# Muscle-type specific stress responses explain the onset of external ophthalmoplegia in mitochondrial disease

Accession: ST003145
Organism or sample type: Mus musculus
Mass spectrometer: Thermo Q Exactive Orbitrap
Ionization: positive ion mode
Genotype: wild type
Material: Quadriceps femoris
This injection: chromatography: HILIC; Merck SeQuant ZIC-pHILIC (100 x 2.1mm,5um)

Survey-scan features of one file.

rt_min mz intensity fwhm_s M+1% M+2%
1.90 446.348 4.5e5 15 39 -
1.90 57.070 4.4e5 14 - -
1.90 369.300 4.2e5 13 - -
1.90 463.346 3.5e5 8 - -
1.90 173.133 3.4e5 9 - -
1.90 301.274 3.3e5 6 - -
1.90 159.076 3.1e5 9 - -
1.90 198.185 2.7e5 9 - -
1.92 263.237 2.0e6 15 22 -
1.92 329.269 1.8e6 15 - -
1.92 283.263 1.6e6 15 - -
1.92 354.337 9.0e5 16 - -
1.92 235.206 8.1e5 13 - -
1.92 647.645 7.5e5 15 50 -
1.92 325.274 6.9e5 14 - -
1.92 373.295 6.7e5 19 - -
1.92 267.232 6.4e5 14 - -
1.92 291.195 6.0e5 20 - -
1.92 637.596 5.6e5 12 - -
1.92 619.613 5.3e5 12 - -
1.92 339.252 5.1e5 12 - -
1.92 608.561 4.1e5 9 - -
1.92 390.285 3.3e5 8 - -
1.92 353.353 3.2e5 13 - -
1.92 400.306 2.9e5 8 - -
1.92 335.314 2.9e5 9 - -
1.92 69.070 2.8e5 12 - -
1.94 416.228 2.0e6 14 22 -
1.94 323.222 1.9e6 19 - -
1.94 257.211 1.6e6 10 - -
1.94 311.258 1.5e6 15 24 -
1.94 316.248 1.3e6 13 - -
1.94 283.227 1.3e6 14 - -
1.94 327.253 1.3e6 15 - -
1.94 331.248 1.0e6 16 - -
1.94 346.295 9.4e5 20 - -
1.94 302.269 9.3e5 15 - -
1.94 279.159 8.9e5 16 - -
1.94 386.196 8.6e5 21 - -
1.94 275.169 8.2e5 21 - -
